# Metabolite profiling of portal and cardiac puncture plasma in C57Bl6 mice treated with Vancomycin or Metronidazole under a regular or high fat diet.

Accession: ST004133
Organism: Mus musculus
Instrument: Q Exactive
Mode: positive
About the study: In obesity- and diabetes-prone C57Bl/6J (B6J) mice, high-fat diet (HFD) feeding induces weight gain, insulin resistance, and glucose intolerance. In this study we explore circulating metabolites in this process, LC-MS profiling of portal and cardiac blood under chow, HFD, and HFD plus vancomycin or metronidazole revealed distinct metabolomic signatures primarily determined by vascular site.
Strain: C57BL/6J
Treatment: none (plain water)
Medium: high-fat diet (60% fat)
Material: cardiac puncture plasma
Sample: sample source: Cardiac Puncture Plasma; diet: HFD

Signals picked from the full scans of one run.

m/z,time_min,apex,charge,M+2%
140.106,5.48,2.6e5,1,-
112.050,5.49,2.1e5,-,-
282.057,5.49,1.8e5,1,-
204.085,5.49,1.3e6,-,-
774.535,5.49,1.4e6,1,-
226.081,5.49,1.1e6,1,-
86.282,5.49,2.3e5,-,-
780.581,5.50,8.4e5,1,-
762.535,5.50,1.9e5,-,-
772.520,5.50,1.8e5,1,-
214.084,5.50,2.4e5,-,-
668.964,5.50,1.8e5,2,-
290.083,5.51,1.7e5,-,-
788.514,5.51,2.7e5,1,-
83.168,5.52,2.0e5,-,-
182.984,5.53,2.1e5,-,-
792.546,5.54,2.8e6,1,16
790.531,5.54,2.1e6,1,-
344.225,5.54,1.9e6,1,-
327.199,5.54,2.9e5,1,-
144.065,5.54,2.0e5,-,-
724.521,5.54,2.4e6,1,-
549.413,5.54,2.9e5,2,-
387.355,5.54,1.9e5,-,-
668.463,5.54,1.9e5,-,-
360.336,5.55,1.2e6,-,-
136.061,5.55,8.7e5,1,-
362.333,5.55,3.4e5,-,-
428.246,5.56,2.2e5,-,-
385.086,5.57,1.9e6,1,9
215.092,5.57,1.7e6,-,-
388.391,5.57,5.5e5,1,-
361.340,5.57,2.9e5,-,-
85.393,5.57,2.0e5,-,-
639.442,5.57,1.9e5,-,-
782.598,5.57,1.3e6,1,13
267.153,5.57,6.8e5,1,-
84.944,5.57,2.7e5,-,-
84.943,5.57,2.0e5,-,-
754.567,5.58,2.9e6,1,14
750.536,5.59,2.5e6,1,-
762.499,5.59,2.7e5,1,-
728.552,5.60,7.3e5,1,-
186.075,5.60,3.5e5,-,-
738.500,5.60,2.5e5,1,-
342.370,5.61,2.4e5,1,-
726.537,5.61,7.2e5,1,-
474.203,5.61,2.0e5,1,-
80.020,5.61,4.1e5,-,-
81.017,5.62,2.4e6,-,-
83.060,5.62,7.5e5,-,-
130.158,5.62,8.4e5,-,-
700.521,5.62,5.9e5,1,-
332.307,5.62,3.0e5,-,-
745.491,5.62,3.0e5,1,15
276.068,5.63,7.1e5,1,6
742.531,5.63,1.8e6,1,-
759.601,5.63,2.8e5,-,-
307.163,5.63,1.7e5,1,-
366.289,5.64,6.2e5,-,-
162.075,5.64,3.0e5,-,-
342.137,5.64,3.0e5,-,-
137.045,5.64,2.3e5,-,-
368.286,5.64,2.1e5,-,-
366.099,5.64,1.7e5,-,-
758.598,5.65,6.5e5,-,-
185.127,5.65,3.7e5,-,-
760.613,5.65,2.8e5,1,14
516.298,5.65,1.8e5,1,-
226.142,5.65,2.0e5,1,-
581.329,5.65,2.0e5,1,-
730.568,5.66,1.8e6,1,-
732.583,5.66,8.2e5,1,11
348.323,5.66,2.5e5,1,-
716.516,5.67,2.3e6,1,29
571.425,5.67,3.7e5,1,-
677.241,5.67,2.6e5,-,-
254.158,5.68,2.8e5,-,-
702.537,5.68,3.8e5,1,-
704.552,5.69,3.0e5,1,-
342.137,5.69,2.7e5,1,-
665.483,5.69,1.8e5,1,-
130.158,5.69,1.1e6,-,-
270.313,5.69,4.8e5,1,-
571.926,5.69,2.6e5,2,-
619.441,5.70,2.8e5,1,11
231.082,5.70,1.7e5,-,-
340.355,5.72,1.7e6,1,2
374.339,5.73,6.1e5,1,-
361.271,5.73,4.7e5,-,-
83.060,5.74,5.7e5,-,-
468.438,5.74,5.1e5,1,6
262.178,5.74,3.5e5,1,-
621.298,5.74,1.9e5,-,-
335.092,5.74,3.2e5,1,-
157.060,5.74,6.6e5,1,-
557.409,5.74,1.7e5,2,-
256.298,5.75,2.4e5,1,-
342.137,5.77,3.8e5,-,-
74.096,5.78,2.5e6,-,-
86.096,5.78,1.9e5,-,-
300.287,5.78,2.1e5,1,-
440.407,5.78,1.0e6,1,5
112.050,5.78,4.9e5,1,-
122.096,5.78,3.6e5,-,-
314.339,5.78,2.0e5,1,-
534.374,5.78,1.7e5,3,-
346.308,5.79,2.2e6,1,3
258.107,5.79,4.6e5,-,-
102.127,5.79,4.0e5,-,-
173.091,5.79,3.2e5,1,-
198.184,5.80,4.5e5,1,-
312.324,5.80,4.2e5,-,-
74.096,5.80,2.7e6,-,-
286.308,5.80,3.0e5,1,-
342.137,5.80,2.1e5,-,-
516.191,5.81,1.0e6,1,-
615.175,5.81,2.7e5,1,12
228.267,5.81,2.0e6,1,2
593.438,5.81,3.5e5,2,-
270.313,5.81,2.2e5,1,-
342.370,5.82,9.5e5,1,-
166.071,5.82,1.5e6,-,-
340.391,5.83,7.8e5,1,4
259.200,5.83,3.1e5,1,-
388.251,5.83,1.4e6,1,3
372.240,5.84,3.0e5,1,-
182.984,5.84,1.8e5,-,-
188.053,5.85,3.2e5,-,-
603.289,5.85,2.9e5,1,-
358.225,5.85,2.8e5,-,-
379.235,5.85,1.8e5,1,-
621.298,5.86,1.8e5,1,-
515.027,5.86,1.7e5,3,-
258.277,5.86,1.1e6,1,-
376.354,5.86,1.9e5,-,-
342.137,5.86,1.8e5,-,-
244.077,5.87,8.0e5,1,-
203.051,5.87,6.7e5,1,-
272.256,5.87,4.9e5,1,-
102.127,5.87,4.3e5,-,-
472.272,5.87,5.2e5,1,6
242.282,5.87,3.6e5,1,-
74.096,5.88,2.8e6,-,-
300.287,5.88,5.5e5,1,-
312.360,5.88,8.3e5,1,-
211.043,5.88,2.0e5,-,-
186.221,5.88,7.5e5,1,-
328.318,5.89,2.3e5,-,-
200.236,5.89,1.8e6,1,-
318.277,5.89,4.2e5,1,-
302.303,5.90,3.0e5,1,-
277.087,5.90,1.7e5,-,-
169.075,5.90,3.3e5,1,-
314.339,5.91,1.9e5,-,-
430.386,5.91,3.0e5,1,-
245.184,5.92,1.1e6,1,-
226.142,5.92,2.6e5,1,-
348.323,5.92,6.8e5,1,-
246.093,5.92,2.5e5,1,-
570.116,5.93,1.3e6,1,13
323.194,5.93,3.9e5,1,-
364.118,5.93,2.3e5,-,-
200.091,5.93,1.9e5,-,-
230.246,5.94,2.5e6,1,-
216.031,5.94,9.8e5,1,5
284.329,5.94,9.0e5,1,-
792.546,5.94,2.4e5,1,-
463.472,5.95,2.4e5,1,26
81.017,5.95,1.5e6,-,-
80.024,5.95,6.2e5,-,-
331.036,5.95,5.6e5,1,9
171.148,5.95,5.3e5,-,-
615.450,5.95,3.4e5,2,-
231.169,5.96,1.8e6,-,-
459.199,5.96,3.4e5,1,-
224.111,5.96,3.1e5,-,-
402.355,5.96,2.7e5,1,-
144.981,5.96,1.8e6,-,-
182.984,5.97,3.3e5,-,-
232.172,5.97,2.0e5,-,-
278.246,5.97,2.8e5,1,-
474.253,5.97,2.1e5,1,-
172.205,5.98,2.5e5,1,-
102.127,5.98,5.5e5,-,-
339.204,5.98,5.4e5,1,-
314.303,5.99,2.6e5,1,-
87.055,5.99,2.6e5,-,-
489.180,5.99,1.7e5,-,-
150.054,5.99,2.5e5,-,-
460.237,6.00,2.2e5,1,-
218.047,6.00,1.3e6,1,5
488.179,6.00,9.0e5,-,-
509.157,6.00,8.2e5,1,-
320.292,6.00,2.0e5,1,-
144.981,6.01,1.6e6,-,-
282.046,6.02,2.4e5,-,-
130.060,6.03,4.9e5,-,-
182.189,6.03,3.1e5,1,-
465.811,6.03,7.4e5,1,96
